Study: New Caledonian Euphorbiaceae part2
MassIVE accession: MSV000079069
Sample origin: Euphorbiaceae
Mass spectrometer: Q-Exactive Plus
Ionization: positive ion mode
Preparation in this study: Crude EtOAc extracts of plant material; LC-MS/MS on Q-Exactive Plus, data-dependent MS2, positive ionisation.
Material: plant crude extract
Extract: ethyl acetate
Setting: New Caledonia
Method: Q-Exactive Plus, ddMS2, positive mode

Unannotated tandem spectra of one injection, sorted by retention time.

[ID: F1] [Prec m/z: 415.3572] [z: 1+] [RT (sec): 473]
- (81.070, 89)
- (93.070, 55)
- (95.086, 100)
- (107.086, 43)
- (109.102, 63)
- (119.086, 38)
- (121.101, 85)
- (123.117, 47)
- (135.117, 41)
- (175.148, 42)

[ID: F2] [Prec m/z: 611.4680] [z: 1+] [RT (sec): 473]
- (67.055, 38)
- (81.070, 50)
- (93.070, 38)
- (95.086, 47)
- (107.086, 32)
- (109.102, 25)
- (119.086, 28)
- (121.101, 29)
- (133.101, 27)
- (283.263, 100)

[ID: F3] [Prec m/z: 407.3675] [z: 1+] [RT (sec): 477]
- (69.070, 59)
- (81.070, 84)
- (95.086, 100)
- (107.086, 51)
- (109.101, 86)
- (121.101, 56)
- (123.117, 53)
- (135.117, 46)
- (147.117, 38)
- (149.133, 41)

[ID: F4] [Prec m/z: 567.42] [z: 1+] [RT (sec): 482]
- (93.070, 52)
- (105.070, 58)
- (107.086, 54)
- (119.086, 98)
- (121.101, 50)
- (133.101, 66)
- (145.101, 100)
- (157.101, 58)
- (159.117, 49)
- (171.117, 46)

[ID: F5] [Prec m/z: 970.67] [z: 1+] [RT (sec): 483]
- (969.670, 98)
- (970.673, 100)

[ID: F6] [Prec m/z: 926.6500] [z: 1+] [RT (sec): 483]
- (925.643, 100)
- (926.647, 98)

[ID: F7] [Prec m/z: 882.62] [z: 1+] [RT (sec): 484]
- (63.987, 1)
- (63.990, 1)
- (882.621, 100)

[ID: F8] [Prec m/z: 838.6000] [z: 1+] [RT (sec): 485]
- (64.144, 2)
- (838.596, 100)

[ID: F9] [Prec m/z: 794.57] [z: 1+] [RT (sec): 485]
- (793.565, 100)
- (794.569, 81)

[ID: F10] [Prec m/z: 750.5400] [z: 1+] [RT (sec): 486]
- (749.539, 100)
- (750.542, 75)

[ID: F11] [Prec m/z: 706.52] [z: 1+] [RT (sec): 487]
- (705.513, 100)
- (706.516, 92)

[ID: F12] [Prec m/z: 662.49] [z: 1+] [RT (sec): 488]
- (661.486, 100)
- (662.490, 81)

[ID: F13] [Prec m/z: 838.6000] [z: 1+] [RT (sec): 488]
- (95.086, 1)
- (689.545, 1)
- (838.593, 100)

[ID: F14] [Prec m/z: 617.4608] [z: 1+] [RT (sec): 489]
- (81.070, 1)
- (262.253, 1)
- (617.461, 100)

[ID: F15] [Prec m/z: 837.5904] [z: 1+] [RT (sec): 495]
- (81.070, 1)
- (95.086, 1)
- (109.102, 1)
- (689.549, 1)
- (837.588, 100)

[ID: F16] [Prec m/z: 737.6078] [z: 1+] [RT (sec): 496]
- (165.091, 85)
- (357.206, 29)
- (358.211, 4)
- (623.503, 100)
- (624.506, 23)

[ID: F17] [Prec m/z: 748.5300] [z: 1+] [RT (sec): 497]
- (81.071, 1)
- (351.213, 3)
- (353.230, 1)
- (463.253, 5)
- (464.259, 1)
- (748.526, 100)

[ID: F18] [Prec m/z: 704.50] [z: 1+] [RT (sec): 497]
- (419.225, 4)
- (420.231, 1)
- (704.499, 100)

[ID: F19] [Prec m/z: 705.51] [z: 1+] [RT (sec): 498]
- (64.061, 3)
- (95.086, 1)
- (164.093, 1)
- (419.227, 1)
- (420.227, 2)
- (705.507, 100)

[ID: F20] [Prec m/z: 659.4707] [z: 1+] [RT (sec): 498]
- (375.199, 3)
- (376.202, 1)
- (659.470, 100)

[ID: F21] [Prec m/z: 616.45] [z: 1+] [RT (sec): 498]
- (81.070, 1)
- (95.086, 1)
- (331.172, 3)
- (332.177, 1)
- (616.448, 100)

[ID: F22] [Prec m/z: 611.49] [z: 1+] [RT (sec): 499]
- (89.060, 14)
- (311.294, 100)
- (312.297, 36)

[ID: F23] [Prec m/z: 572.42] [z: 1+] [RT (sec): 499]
- (287.146, 3)
- (572.421, 100)

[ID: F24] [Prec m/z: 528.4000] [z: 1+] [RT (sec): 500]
- (243.120, 2)
- (528.395, 100)

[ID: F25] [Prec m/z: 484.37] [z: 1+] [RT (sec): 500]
- (64.063, 3)
- (199.094, 1)
- (484.369, 100)

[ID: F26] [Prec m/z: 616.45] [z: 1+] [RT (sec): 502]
- (69.070, 1)
- (81.070, 2)
- (89.060, 2)
- (93.070, 2)
- (95.086, 3)
- (107.086, 2)
- (109.102, 2)
- (121.101, 1)
- (331.171, 3)
- (616.447, 100)

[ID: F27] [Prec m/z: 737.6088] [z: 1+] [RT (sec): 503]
- (165.091, 100)
- (166.095, 5)
- (357.206, 21)
- (623.503, 85)
- (624.507, 19)
- (737.610, 6)

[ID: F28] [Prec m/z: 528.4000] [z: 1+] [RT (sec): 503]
- (69.071, 1)
- (81.070, 1)
- (89.060, 2)
- (95.086, 1)
- (133.086, 1)
- (243.121, 2)
- (244.125, 1)
- (528.396, 100)

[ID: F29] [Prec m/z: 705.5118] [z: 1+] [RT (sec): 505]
- (81.070, 1)
- (93.070, 1)
- (95.086, 2)
- (109.102, 1)
- (164.093, 1)
- (705.511, 100)

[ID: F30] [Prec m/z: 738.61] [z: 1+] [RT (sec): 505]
- (165.091, 100)
- (166.094, 13)
- (357.206, 20)
- (358.209, 6)
- (623.503, 61)
- (624.506, 43)
- (625.510, 6)
- (738.602, 5)

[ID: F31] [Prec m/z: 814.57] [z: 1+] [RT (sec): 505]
- (447.217, 5)
- (461.233, 8)
- (462.237, 6)
- (507.277, 9)
- (508.279, 5)
- (534.262, 24)
- (535.270, 100)
- (536.273, 50)
- (537.277, 6)

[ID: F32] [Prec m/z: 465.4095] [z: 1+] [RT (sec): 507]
- (69.071, 59)
- (81.070, 91)
- (95.086, 100)
- (107.086, 64)
- (109.101, 95)
- (119.086, 44)
- (121.101, 76)
- (123.117, 50)
- (135.117, 59)
- (161.132, 45)

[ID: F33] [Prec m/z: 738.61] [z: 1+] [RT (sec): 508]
- (165.091, 100)
- (166.095, 12)
- (357.207, 18)
- (358.210, 6)
- (623.504, 55)
- (624.508, 41)
- (625.512, 4)

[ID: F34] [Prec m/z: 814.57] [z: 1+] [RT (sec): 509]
- (447.218, 5)
- (461.234, 8)
- (462.237, 6)
- (507.279, 8)
- (508.280, 4)
- (534.264, 23)
- (535.271, 100)
- (536.274, 49)
- (537.278, 5)

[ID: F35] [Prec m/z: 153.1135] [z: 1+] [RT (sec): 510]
- (70.066, 17)
- (85.077, 15)
- (95.061, 18)
- (109.076, 8)
- (110.072, 24)
- (111.080, 15)
- (111.092, 27)
- (112.087, 63)
- (136.087, 35)
- (153.113, 100)

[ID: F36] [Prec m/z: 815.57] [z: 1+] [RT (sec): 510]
- (89.060, 4)
- (448.220, 4)
- (461.233, 5)
- (462.237, 8)
- (507.286, 4)
- (508.279, 9)
- (534.263, 12)
- (535.269, 66)
- (536.273, 100)
- (537.276, 28)

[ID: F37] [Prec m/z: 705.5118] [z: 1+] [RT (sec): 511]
- (69.071, 1)
- (81.070, 1)
- (83.086, 1)
- (93.071, 1)
- (95.086, 2)
- (109.101, 2)
- (119.085, 1)
- (121.101, 2)
- (205.122, 1)
- (705.511, 100)

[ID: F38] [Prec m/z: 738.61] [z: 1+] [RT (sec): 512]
- (165.091, 100)
- (166.094, 13)
- (357.206, 12)
- (623.503, 38)
- (624.507, 28)

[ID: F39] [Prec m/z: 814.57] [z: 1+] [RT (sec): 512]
- (447.218, 5)
- (461.234, 7)
- (462.237, 5)
- (507.278, 9)
- (508.281, 4)
- (534.263, 22)
- (535.270, 100)
- (536.274, 50)
- (537.277, 5)

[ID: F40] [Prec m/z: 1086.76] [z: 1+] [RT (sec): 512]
- (1085.755, 85)
- (1086.758, 100)

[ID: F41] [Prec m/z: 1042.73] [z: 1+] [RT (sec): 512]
- (1041.729, 88)
- (1042.731, 100)

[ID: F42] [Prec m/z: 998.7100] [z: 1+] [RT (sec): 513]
- (997.702, 95)
- (998.706, 100)

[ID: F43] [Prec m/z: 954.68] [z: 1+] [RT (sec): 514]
- (953.676, 96)
- (954.679, 100)

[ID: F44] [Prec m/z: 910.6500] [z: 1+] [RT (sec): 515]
- (909.650, 81)
- (910.653, 100)

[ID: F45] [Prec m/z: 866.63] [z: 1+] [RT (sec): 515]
- (865.623, 95)
- (866.626, 100)

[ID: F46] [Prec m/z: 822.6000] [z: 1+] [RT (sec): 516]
- (668.732, 1)
- (822.599, 100)

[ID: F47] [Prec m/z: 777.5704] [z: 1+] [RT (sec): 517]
- (81.070, 1)
- (93.070, 1)
- (95.086, 1)
- (107.086, 1)
- (109.101, 1)
- (121.101, 1)
- (151.075, 1)
- (167.071, 1)
- (191.107, 1)
- (777.570, 100)

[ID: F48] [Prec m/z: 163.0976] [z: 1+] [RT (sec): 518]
- (54.035, 84)
- (81.045, 71)
- (95.061, 11)
- (121.064, 9)
- (121.077, 7)
- (122.072, 95)
- (123.081, 6)
- (136.087, 45)
- (140.082, 5)
- (163.098, 100)

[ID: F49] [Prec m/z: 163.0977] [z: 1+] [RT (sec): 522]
- (54.035, 89)
- (63.992, 6)
- (81.045, 66)
- (95.061, 11)
- (121.064, 8)
- (121.076, 6)
- (122.071, 100)
- (123.080, 6)
- (136.087, 43)
- (163.098, 93)

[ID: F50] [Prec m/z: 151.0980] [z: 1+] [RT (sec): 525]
- (67.030, 8)
- (68.050, 15)
- (69.045, 14)
- (83.061, 10)
- (109.077, 18)
- (110.072, 51)
- (111.080, 70)
- (124.087, 19)
- (134.071, 13)
- (151.098, 100)

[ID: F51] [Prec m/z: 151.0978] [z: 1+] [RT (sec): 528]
- (67.030, 8)
- (68.050, 13)
- (69.045, 12)
- (83.061, 10)
- (109.076, 18)
- (110.072, 49)
- (111.079, 69)
- (124.087, 16)
- (134.071, 11)
- (151.098, 100)

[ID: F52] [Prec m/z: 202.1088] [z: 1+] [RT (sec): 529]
- (79.030, 5)
- (93.045, 6)
- (120.056, 19)
- (121.064, 4)
- (134.071, 5)
- (145.101, 4)
- (161.082, 100)
- (162.088, 6)
- (179.093, 6)
- (202.109, 19)

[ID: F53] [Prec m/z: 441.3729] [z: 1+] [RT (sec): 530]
- (69.070, 37)
- (81.070, 51)
- (95.086, 100)
- (107.086, 57)
- (109.101, 99)
- (121.101, 67)
- (123.117, 62)
- (133.101, 41)
- (135.117, 49)
- (137.132, 59)

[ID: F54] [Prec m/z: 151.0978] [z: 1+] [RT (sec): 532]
- (67.030, 7)
- (68.050, 13)
- (69.045, 12)
- (83.061, 10)
- (109.076, 16)
- (110.072, 54)
- (111.079, 69)
- (124.087, 16)
- (134.071, 12)
- (151.098, 100)

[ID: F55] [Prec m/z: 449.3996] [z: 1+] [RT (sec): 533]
- (57.071, 49)
- (69.071, 41)
- (71.086, 38)
- (83.086, 54)
- (97.102, 59)
- (137.096, 43)
- (139.075, 100)
- (165.091, 38)
- (403.393, 75)
- (431.388, 55)

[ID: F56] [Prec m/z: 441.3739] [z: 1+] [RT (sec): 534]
- (69.070, 41)
- (81.070, 60)
- (95.086, 99)
- (107.086, 43)
- (109.102, 100)
- (121.101, 67)
- (123.117, 55)
- (133.101, 39)
- (135.117, 40)
- (137.133, 43)

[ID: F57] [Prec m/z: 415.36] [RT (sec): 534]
- (57.071, 9)
- (71.086, 9)
- (149.096, 6)
- (150.068, 22)
- (151.075, 100)
- (152.079, 7)
- (163.075, 5)
- (177.091, 17)
- (191.107, 26)
- (205.122, 6)

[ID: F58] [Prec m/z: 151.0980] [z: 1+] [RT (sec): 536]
- (67.030, 9)
- (68.050, 14)
- (69.045, 13)
- (83.061, 9)
- (109.076, 18)
- (110.072, 56)
- (111.079, 67)
- (124.087, 19)
- (134.071, 15)
- (151.098, 100)

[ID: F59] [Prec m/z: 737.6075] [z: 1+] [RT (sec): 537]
- (164.083, 6)
- (165.091, 100)
- (165.127, 10)
- (166.094, 6)
- (203.107, 4)
- (205.122, 5)
- (307.227, 11)

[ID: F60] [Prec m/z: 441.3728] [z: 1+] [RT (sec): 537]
- (69.070, 37)
- (81.070, 51)
- (95.086, 100)
- (107.086, 54)
- (109.101, 98)
- (121.101, 69)
- (123.117, 59)
- (133.101, 43)
- (135.117, 47)
- (137.132, 52)

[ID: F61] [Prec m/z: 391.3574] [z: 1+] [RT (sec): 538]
- (57.071, 27)
- (71.086, 25)
- (125.060, 100)
- (139.075, 47)
- (149.023, 33)
- (153.091, 35)
- (167.107, 32)
- (181.122, 25)
- (195.138, 18)
- (391.357, 21)

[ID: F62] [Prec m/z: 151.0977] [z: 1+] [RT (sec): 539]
- (68.050, 13)
- (69.045, 12)
- (83.061, 9)
- (109.076, 18)
- (110.071, 55)
- (110.083, 7)
- (111.079, 64)
- (124.087, 17)
- (134.071, 15)
- (151.097, 100)

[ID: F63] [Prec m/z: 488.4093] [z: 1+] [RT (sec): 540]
- (57.071, 13)
- (71.086, 12)
- (81.070, 5)
- (85.102, 7)
- (149.096, 7)
- (165.091, 100)
- (166.094, 6)
- (177.091, 15)
- (191.107, 7)
- (205.122, 5)

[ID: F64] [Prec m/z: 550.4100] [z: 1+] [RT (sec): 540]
- (93.070, 70)
- (95.086, 42)
- (105.070, 60)
- (107.086, 72)
- (119.086, 100)
- (121.101, 75)
- (131.086, 50)
- (133.101, 42)
- (145.101, 70)
- (157.101, 38)

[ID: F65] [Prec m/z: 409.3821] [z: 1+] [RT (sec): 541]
- (69.070, 74)
- (81.070, 85)
- (95.086, 100)
- (107.086, 48)
- (109.101, 84)
- (121.101, 45)
- (123.117, 55)
- (135.117, 45)
- (147.116, 39)
- (161.132, 38)

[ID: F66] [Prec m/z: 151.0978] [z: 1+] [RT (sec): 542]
- (68.050, 13)
- (69.045, 10)
- (83.061, 11)
- (109.076, 20)
- (110.072, 57)
- (110.083, 8)
- (111.079, 72)
- (124.087, 16)
- (134.071, 14)
- (151.098, 100)

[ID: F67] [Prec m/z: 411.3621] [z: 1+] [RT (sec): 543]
- (81.070, 71)
- (95.086, 100)
- (107.086, 31)
- (109.101, 54)
- (119.086, 62)
- (121.101, 30)
- (133.101, 25)
- (147.117, 24)
- (161.132, 54)
- (189.164, 88)

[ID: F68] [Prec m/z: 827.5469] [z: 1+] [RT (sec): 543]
- (461.196, 6)
- (475.211, 14)
- (476.217, 8)
- (493.259, 6)
- (503.244, 7)
- (521.255, 49)
- (522.259, 9)
- (548.242, 33)
- (549.250, 100)
- (550.253, 20)

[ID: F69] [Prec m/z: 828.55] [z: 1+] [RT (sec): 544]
- (461.195, 5)
- (475.212, 12)
- (476.216, 9)
- (493.261, 7)
- (503.243, 7)
- (521.255, 50)
- (522.258, 26)
- (548.242, 28)
- (549.249, 100)
- (550.252, 49)

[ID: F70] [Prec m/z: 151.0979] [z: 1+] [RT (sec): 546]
- (67.030, 9)
- (68.050, 11)
- (69.045, 11)
- (83.061, 10)
- (109.076, 18)
- (110.072, 52)
- (111.079, 68)
- (124.087, 17)
- (134.071, 14)
- (151.098, 100)

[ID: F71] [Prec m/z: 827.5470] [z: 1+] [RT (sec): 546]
- (461.195, 6)
- (475.212, 13)
- (476.216, 6)
- (493.260, 7)
- (503.244, 6)
- (521.255, 49)
- (522.258, 9)
- (548.242, 34)
- (549.250, 100)
- (550.253, 19)

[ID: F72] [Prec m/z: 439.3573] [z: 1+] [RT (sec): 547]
- (81.070, 39)
- (95.086, 88)
- (107.086, 42)
- (109.101, 73)
- (123.117, 41)
- (133.101, 37)
- (229.195, 100)
- (269.227, 60)
- (283.242, 43)
- (341.248, 77)

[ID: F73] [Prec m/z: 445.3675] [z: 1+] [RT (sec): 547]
- (57.071, 63)
- (69.071, 100)
- (71.086, 53)
- (81.070, 47)
- (83.086, 73)
- (95.086, 48)
- (97.102, 46)
- (139.075, 63)
- (151.075, 62)
- (165.091, 96)

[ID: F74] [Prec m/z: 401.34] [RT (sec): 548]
- (69.070, 10)
- (83.086, 10)
- (136.052, 27)
- (137.060, 100)
- (138.068, 35)
- (150.067, 11)
- (163.075, 28)
- (165.091, 23)
- (177.091, 83)
- (191.107, 21)

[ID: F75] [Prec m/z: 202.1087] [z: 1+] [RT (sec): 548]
- (79.030, 5)
- (93.045, 7)
- (120.056, 17)
- (121.064, 6)
- (134.072, 5)
- (161.082, 100)
- (162.088, 5)
- (179.093, 5)
- (202.109, 17)

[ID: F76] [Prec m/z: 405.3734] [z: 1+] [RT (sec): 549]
- (57.071, 47)
- (69.071, 36)
- (71.086, 36)
- (83.086, 37)
- (139.076, 100)
- (167.107, 44)
- (181.122, 69)
- (195.138, 66)
- (209.154, 46)
- (405.374, 49)

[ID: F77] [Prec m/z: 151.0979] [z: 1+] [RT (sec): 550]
- (67.030, 9)
- (68.050, 11)
- (69.045, 11)
- (83.061, 9)
- (109.077, 16)
- (110.072, 50)
- (111.079, 67)
- (124.087, 18)
- (134.071, 12)
- (151.098, 100)

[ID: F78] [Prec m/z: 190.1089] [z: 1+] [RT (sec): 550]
- (67.030, 26)
- (80.050, 29)
- (107.061, 58)
- (108.056, 17)
- (148.087, 80)
- (149.082, 100)
- (150.090, 33)
- (163.098, 25)
- (173.083, 22)
- (190.108, 65)

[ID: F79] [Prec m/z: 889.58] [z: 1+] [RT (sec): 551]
- (503.243, 24)
- (504.248, 33)
- (516.248, 31)
- (531.239, 58)
- (532.242, 100)
- (533.245, 30)
- (550.253, 25)
- (559.233, 26)
- (560.237, 53)
- (592.264, 27)

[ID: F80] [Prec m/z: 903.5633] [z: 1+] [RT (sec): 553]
- (493.262, 16)
- (503.244, 69)
- (504.248, 17)
- (521.255, 40)
- (537.250, 82)
- (538.256, 100)
- (539.261, 19)
- (547.234, 22)
- (565.244, 67)
- (566.248, 18)

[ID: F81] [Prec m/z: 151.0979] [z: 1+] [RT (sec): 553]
- (68.050, 12)
- (69.045, 11)
- (83.061, 10)
- (84.056, 8)
- (109.076, 16)
- (110.072, 54)
- (111.079, 77)
- (124.087, 20)
- (134.071, 11)
- (151.098, 100)

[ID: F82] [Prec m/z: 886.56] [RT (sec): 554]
- (485.234, 23)
- (503.244, 39)
- (515.245, 33)
- (521.259, 11)
- (531.239, 100)
- (547.234, 13)
- (549.250, 23)
- (559.234, 50)
- (591.260, 31)
- (609.271, 12)

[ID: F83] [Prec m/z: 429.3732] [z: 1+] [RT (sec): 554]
- (57.071, 18)
- (71.086, 13)
- (85.102, 8)
- (149.096, 10)
- (163.112, 15)
- (164.083, 11)
- (165.091, 100)
- (177.091, 13)
- (191.107, 12)
- (205.122, 13)

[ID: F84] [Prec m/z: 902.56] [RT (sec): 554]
- (465.229, 15)
- (493.262, 19)
- (503.245, 100)
- (521.255, 49)
- (537.250, 91)
- (538.258, 98)
- (547.234, 26)
- (565.245, 89)
- (581.276, 12)
- (607.256, 14)

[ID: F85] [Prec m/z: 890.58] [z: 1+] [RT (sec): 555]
- (504.248, 35)
- (505.251, 29)
- (516.247, 35)
- (531.240, 36)
- (532.243, 93)
- (533.246, 100)
- (560.237, 49)
- (561.241, 53)
- (592.264, 29)
- (593.267, 30)

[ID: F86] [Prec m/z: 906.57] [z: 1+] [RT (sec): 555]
- (503.244, 22)
- (504.248, 49)
- (505.251, 44)
- (522.259, 27)
- (523.262, 24)
- (538.255, 64)
- (539.259, 100)
- (540.264, 63)
- (566.248, 41)
- (567.251, 44)

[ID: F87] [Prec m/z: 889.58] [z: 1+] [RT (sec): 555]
- (486.239, 25)
- (504.248, 36)
- (516.247, 33)
- (531.239, 53)
- (532.242, 100)
- (533.246, 30)
- (550.253, 23)
- (559.234, 26)
- (560.237, 57)
- (592.263, 29)

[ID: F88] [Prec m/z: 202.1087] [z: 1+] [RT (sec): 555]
- (79.030, 5)
- (93.045, 6)
- (120.056, 16)
- (121.064, 5)
- (134.071, 5)
- (161.082, 100)
- (162.087, 6)
- (179.093, 6)
- (202.109, 17)

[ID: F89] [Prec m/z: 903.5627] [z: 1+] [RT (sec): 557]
- (493.264, 16)
- (503.245, 80)
- (504.249, 18)
- (521.256, 46)
- (537.251, 74)
- (538.258, 100)
- (539.262, 21)
- (547.233, 23)
- (565.246, 72)
- (566.248, 20)

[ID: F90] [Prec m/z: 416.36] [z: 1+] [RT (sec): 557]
- (57.071, 13)
- (71.086, 9)
- (149.096, 9)
- (150.068, 34)
- (151.076, 100)
- (152.079, 11)
- (163.076, 7)
- (177.091, 15)
- (191.107, 26)
- (416.365, 7)

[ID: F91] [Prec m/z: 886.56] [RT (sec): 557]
- (475.210, 10)
- (485.233, 23)
- (503.244, 36)
- (515.244, 33)
- (521.259, 11)
- (531.239, 100)
- (549.249, 24)
- (559.233, 52)
- (591.260, 32)
- (609.270, 12)

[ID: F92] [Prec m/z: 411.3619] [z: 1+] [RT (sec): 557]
- (81.070, 58)
- (95.086, 100)
- (107.086, 35)
- (109.101, 37)
- (119.086, 52)
- (121.101, 28)
- (133.101, 21)
- (161.132, 36)
- (163.148, 23)
- (189.164, 58)

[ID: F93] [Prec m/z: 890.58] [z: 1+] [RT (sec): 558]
- (504.249, 37)
- (505.253, 31)
- (516.248, 36)
- (517.252, 31)
- (531.241, 37)
- (532.244, 100)
- (533.247, 93)
- (560.238, 48)
- (561.242, 52)
- (593.268, 33)

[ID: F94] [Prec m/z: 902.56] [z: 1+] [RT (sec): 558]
- (465.230, 14)
- (493.264, 18)
- (503.246, 100)
- (519.241, 12)
- (521.257, 49)
- (537.251, 87)
- (538.259, 94)
- (547.235, 28)
- (565.246, 95)
- (607.257, 16)

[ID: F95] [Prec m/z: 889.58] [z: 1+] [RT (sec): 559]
- (486.240, 24)
- (504.248, 36)
- (516.248, 37)
- (531.240, 57)
- (532.243, 100)
- (533.246, 29)
- (550.253, 25)
- (559.234, 27)
- (560.237, 51)
- (592.264, 30)

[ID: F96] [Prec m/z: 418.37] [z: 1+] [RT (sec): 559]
- (57.071, 9)
- (69.071, 7)
- (71.086, 6)
- (150.068, 46)
- (151.076, 100)
- (152.079, 48)
- (153.080, 9)
- (191.107, 21)
- (192.110, 19)
- (418.371, 6)

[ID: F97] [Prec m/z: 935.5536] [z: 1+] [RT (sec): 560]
- (491.203, 42)
- (492.215, 28)
- (493.225, 30)
- (501.231, 30)
- (503.239, 24)
- (519.244, 56)
- (521.222, 22)
- (551.230, 27)
- (565.247, 100)
- (623.252, 39)

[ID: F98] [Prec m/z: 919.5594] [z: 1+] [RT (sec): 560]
- (267.150, 50)
- (268.157, 42)
- (517.227, 40)
- (551.270, 59)
- (552.272, 100)
- (553.279, 50)
- (563.231, 56)
- (591.226, 39)
- (613.268, 72)
- (641.263, 67)

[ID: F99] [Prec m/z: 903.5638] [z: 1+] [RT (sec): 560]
- (493.266, 16)
- (503.245, 77)
- (504.250, 19)
- (521.255, 40)
- (537.250, 79)
- (538.257, 100)
- (539.261, 17)
- (547.235, 26)
- (565.244, 81)
- (566.248, 23)

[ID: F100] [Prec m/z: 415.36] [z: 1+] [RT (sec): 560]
- (57.071, 11)
- (71.086, 8)
- (149.096, 8)
- (150.068, 17)
- (151.076, 100)
- (152.081, 5)
- (163.076, 5)
- (177.091, 19)
- (191.107, 22)
- (205.123, 6)

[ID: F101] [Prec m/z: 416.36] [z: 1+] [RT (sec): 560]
- (57.071, 8)
- (71.086, 5)
- (150.068, 31)
- (151.076, 100)
- (152.079, 9)
- (163.076, 5)
- (177.091, 12)
- (191.107, 26)
- (205.123, 5)
- (416.365, 7)

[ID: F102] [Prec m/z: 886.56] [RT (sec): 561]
- (475.211, 10)
- (485.234, 22)
- (503.245, 35)
- (515.245, 32)
- (521.260, 11)
- (531.240, 100)
- (549.250, 25)
- (559.234, 53)
- (591.261, 33)
- (609.271, 13)

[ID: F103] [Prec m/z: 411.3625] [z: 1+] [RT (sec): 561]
- (81.071, 65)
- (95.086, 100)
- (107.086, 33)
- (109.102, 39)
- (119.086, 59)
- (121.102, 28)
- (133.101, 23)
- (135.117, 22)
- (161.133, 38)
- (189.164, 61)

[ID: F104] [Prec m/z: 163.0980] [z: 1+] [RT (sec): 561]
- (54.035, 89)
- (81.045, 71)
- (95.061, 14)
- (113.964, 15)
- (121.065, 7)
- (121.076, 6)
- (122.072, 100)
- (123.079, 6)
- (136.087, 55)
- (163.098, 100)

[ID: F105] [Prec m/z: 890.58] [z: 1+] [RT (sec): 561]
- (504.247, 36)
- (505.251, 31)
- (516.247, 40)
- (517.250, 34)
- (531.239, 37)
- (532.242, 100)
- (533.245, 98)
- (560.237, 52)
- (561.240, 54)
- (593.266, 32)

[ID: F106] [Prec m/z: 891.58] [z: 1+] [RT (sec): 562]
- (505.250, 38)
- (516.246, 33)
- (517.250, 38)
- (532.242, 71)
- (533.245, 100)
- (534.248, 72)
- (560.237, 31)
- (561.240, 57)
- (562.243, 39)
- (593.266, 34)

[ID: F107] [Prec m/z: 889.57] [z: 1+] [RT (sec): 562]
- (486.240, 25)
- (504.248, 32)
- (516.247, 36)
- (531.240, 55)
- (532.243, 100)
- (533.246, 29)
- (550.253, 26)
- (559.234, 28)
- (560.237, 50)
- (592.264, 29)

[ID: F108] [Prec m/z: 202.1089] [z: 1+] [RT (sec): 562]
- (79.030, 5)
- (93.045, 6)
- (120.056, 16)
- (121.064, 5)
- (134.072, 4)
- (161.082, 100)
- (162.088, 6)
- (179.093, 6)
- (202.109, 13)

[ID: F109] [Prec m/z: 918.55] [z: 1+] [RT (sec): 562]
- (267.149, 39)
- (503.251, 37)
- (517.228, 38)
- (535.236, 43)
- (547.237, 71)
- (551.270, 100)
- (552.274, 80)
- (563.230, 50)
- (607.257, 44)
- (613.268, 43)

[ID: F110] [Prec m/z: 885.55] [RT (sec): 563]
- (475.210, 12)
- (491.205, 10)
- (501.229, 21)
- (503.245, 81)
- (534.227, 12)
- (547.235, 100)
- (548.242, 15)
- (549.251, 18)
- (579.261, 31)
- (607.256, 35)

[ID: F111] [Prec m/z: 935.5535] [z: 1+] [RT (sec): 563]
- (491.203, 51)
- (492.213, 32)
- (493.225, 33)
- (503.252, 26)
- (519.242, 58)
- (551.229, 37)
- (563.232, 30)
- (564.238, 30)
- (565.246, 100)
- (623.251, 35)

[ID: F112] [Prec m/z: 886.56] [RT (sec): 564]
- (475.211, 10)
- (485.234, 22)
- (503.245, 34)
- (515.244, 32)
- (521.260, 11)
- (531.239, 100)
- (549.250, 24)
- (559.234, 52)
- (591.260, 32)
- (609.271, 12)

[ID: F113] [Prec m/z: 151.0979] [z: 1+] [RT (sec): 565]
- (67.030, 12)
- (68.050, 13)
- (69.045, 14)
- (83.061, 10)
- (109.077, 18)
- (110.072, 50)
- (111.079, 71)
- (124.087, 15)
- (134.071, 13)
- (151.098, 100)

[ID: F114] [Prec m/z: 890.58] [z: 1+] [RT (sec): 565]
- (504.247, 38)
- (505.251, 29)
- (516.247, 37)
- (517.251, 34)
- (531.240, 35)
- (532.243, 100)
- (533.246, 98)
- (560.237, 52)
- (561.240, 53)
- (593.267, 32)

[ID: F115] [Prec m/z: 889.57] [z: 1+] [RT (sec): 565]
- (486.239, 26)
- (504.248, 32)
- (516.248, 36)
- (531.239, 56)
- (532.242, 100)
- (533.246, 32)
- (550.254, 25)
- (559.234, 26)
- (560.237, 52)
- (592.264, 29)

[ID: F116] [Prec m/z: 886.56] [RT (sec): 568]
- (475.210, 11)
- (485.233, 22)
- (503.244, 37)
- (515.244, 31)
- (521.260, 11)
- (531.239, 100)
- (549.249, 24)
- (559.234, 52)
- (591.260, 33)
- (609.270, 13)

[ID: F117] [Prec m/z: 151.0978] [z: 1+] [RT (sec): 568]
- (67.030, 12)
- (68.050, 12)
- (69.045, 13)
- (83.061, 9)
- (109.077, 16)
- (110.072, 53)
- (111.079, 72)
- (124.087, 16)
- (134.071, 13)
- (151.098, 100)

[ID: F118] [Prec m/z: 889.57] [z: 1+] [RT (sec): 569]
- (486.239, 24)
- (504.248, 31)
- (516.247, 35)
- (531.239, 55)
- (532.242, 100)
- (533.245, 30)
- (550.252, 27)
- (559.234, 26)
- (560.237, 53)
- (592.263, 30)
